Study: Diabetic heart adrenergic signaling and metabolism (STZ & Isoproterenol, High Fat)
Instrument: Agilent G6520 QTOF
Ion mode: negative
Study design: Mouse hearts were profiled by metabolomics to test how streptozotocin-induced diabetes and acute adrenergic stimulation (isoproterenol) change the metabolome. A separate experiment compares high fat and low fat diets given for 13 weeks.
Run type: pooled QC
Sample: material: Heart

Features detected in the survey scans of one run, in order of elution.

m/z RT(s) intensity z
294.240 242 2.6e3 -
848.541 242 2.2e3 1
491.286 242 2.1e3 -
420.292 242 2.0e3 -
263.225 242 1.9e3 -
318.994 242 1.6e3 -
337.180 243 4.7e3 -
983.782 243 4.4e3 1
186.998 243 3.5e3 -
367.219 243 2.2e3 -
599.422 243 1.6e3 -
597.409 243 1.6e3 -
1094.806 243 1.5e3 -
845.506 243 1.2e3 -
585.463 244 4.8e3 1
317.204 244 4.8e3 1
271.223 244 3.4e3 -
261.211 244 2.6e3 -
1092.811 244 1.6e3 -
587.478 244 1.6e3 -
800.517 244 1.4e3 -
745.515 244 1.2e3 -
298.267 245 4.7e3 -
1066.808 245 4.2e3 1
574.429 245 3.9e3 1
161.037 245 3.9e3 -
795.493 245 2.7e3 -
869.508 245 2.7e3 1
834.489 245 2.2e3 1
1070.786 245 1.8e3 -
796.507 245 1.2e3 -
418.278 246 3.8e3 1
785.468 246 2.3e3 -
71.009 246 2.1e3 -
324.283 246 1.8e3 -
218.025 246 1.8e3 -
616.446 246 1.8e3 -
288.569 246 1.6e3 -
1096.788 246 1.4e3 -
781.529 246 1.3e3 -
443.117 246 1.3e3 -
379.229 247 3.2e3 -
369.103 247 3.0e3 -
1034.747 247 2.6e3 1
887.535 247 2.0e3 -
810.489 247 1.9e3 -
1059.748 247 1.9e3 -
131.027 247 1.5e3 -
781.522 247 1.4e3 -
1072.771 247 1.4e3 -
505.301 247 1.2e3 -
820.497 248 3.9e3 1
180.050 248 3.1e3 -
457.264 248 3.1e3 -
700.504 248 2.7e3 1
824.524 248 2.4e3 1
559.449 248 1.8e3 -
202.991 248 1.7e3 -
318.994 248 1.5e3 -
1198.185 248 1.4e3 -
736.492 248 1.3e3 -
579.419 248 1.3e3 -
557.434 249 4.3e3 1
812.513 249 2.0e3 -
685.374 249 1.4e3 -
422.215 249 1.3e3 -
1088.787 250 4.6e3 1
1058.746 250 2.6e3 -
1082.746 250 2.5e3 1
433.265 250 2.0e3 -
333.198 250 2.0e3 -
573.391 250 1.5e3 -
1036.760 251 4.7e3 1
101.018 251 2.2e3 -
434.266 251 1.0e3 -
874.524 251 1.0e3 -
807.512 251 9.0e2 -
547.152 251 8.6e2 -
363.310 252 3.3e3 -
852.535 252 1.9e3 1
618.455 252 1.8e3 -
533.435 252 1.7e3 -
134.887 252 1.5e3 -
353.196 252 1.3e3 -
205.186 252 1.2e3 -
394.278 253 1.7e3 -
852.527 253 1.7e3 1
897.602 253 1.6e3 1
813.517 253 1.2e3 -
475.272 253 1.1e3 -
114.021 253 1.1e3 -
711.916 253 1.1e3 -
862.525 253 9.6e2 -
143.028 254 3.0e3 -
1174.183 254 2.3e3 1
851.530 254 1.7e3 -
124.000 254 1.6e3 -
535.285 255 3.6e3 -
467.300 255 3.0e3 1
557.268 255 2.8e3 1
174.020 255 2.4e3 -
95.008 255 1.9e3 -
661.372 255 1.7e3 1
176.027 255 1.5e3 -
335.201 255 1.2e3 -
210.066 255 9.9e2 -
876.544 256 2.8e3 1
609.353 256 1.4e3 1
325.194 256 1.3e3 -
198.064 257 3.2e3 -
247.158 258 4.8e3 1
313.283 258 1.3e3 -
138.011 258 8.6e2 -
271.215 259 3.8e3 -
255.122 259 3.6e3 -
346.230 259 1.5e3 -
465.128 259 1.3e3 -
235.155 259 1.2e3 -
537.293 259 1.1e3 -
536.288 259 9.4e2 -
447.117 260 4.0e3 1
1148.169 260 1.3e3 -
807.962 260 1.3e3 -
600.216 260 1.2e3 -
512.287 261 2.2e3 -
199.124 261 1.1e3 -
806.513 261 1.1e3 -
146.074 261 1.1e3 -
154.938 261 9.3e2 -
531.255 262 2.5e3 1
93.028 262 1.7e3 -
533.267 262 1.7e3 -
924.478 262 9.6e2 -
1037.039 263 1.7e3 1
439.271 263 9.6e2 -
109.023 264 3.8e3 -
156.055 264 2.5e3 -
567.221 264 9.3e2 -
322.230 264 8.8e2 -
599.210 265 2.6e3 -
224.054 265 1.2e3 -
449.133 265 1.1e3 -
128.028 265 9.4e2 -
247.038 265 8.7e2 -
268.190 266 3.1e3 -
359.207 266 2.0e3 -
235.158 266 1.2e3 -
677.512 266 1.1e3 1
233.145 267 1.2e3 -
317.198 268 4.7e3 1
211.069 268 1.9e3 -
923.606 268 1.6e3 -
224.051 268 1.3e3 -
146.071 268 8.8e2 -
361.219 269 9.5e2 -
311.207 270 2.3e3 -
479.156 270 1.3e3 -
172.948 270 1.1e3 -
801.480 270 1.0e3 -
761.532 270 1.0e3 -
959.580 270 9.7e2 -
147.987 272 1.2e3 -
357.030 272 9.2e2 -
937.975 272 9.0e2 -
211.158 273 2.0e3 -
269.115 274 4.4e3 -
922.604 274 3.7e3 -
409.290 274 1.9e3 -
265.168 274 1.9e3 -
297.133 274 1.1e3 -
215.120 275 2.9e3 -
291.179 275 8.5e2 -
285.087 276 2.8e3 -
88.120 276 1.3e3 -
221.144 278 4.0e3 -
342.127 278 9.0e2 -
360.993 278 9.0e2 -
300.080 278 8.5e2 -
407.275 279 1.6e3 -
365.222 279 1.1e3 -
343.110 279 9.5e2 -
157.114 280 1.8e3 -
385.244 280 1.1e3 -
244.186 281 1.4e3 -
481.238 281 9.3e2 -
113.045 281 8.4e2 -
170.002 283 1.4e3 -
245.967 283 1.1e3 -
1112.957 283 8.4e2 -
993.550 284 3.1e3 1
168.012 284 1.4e3 -
359.104 284 9.1e2 -
383.275 284 8.8e2 -
893.539 284 8.4e2 -
898.460 285 3.1e3 -
271.093 285 1.2e3 -
810.482 285 1.0e3 -
288.070 286 2.1e3 -
153.013 286 2.0e3 -
343.056 286 1.4e3 -
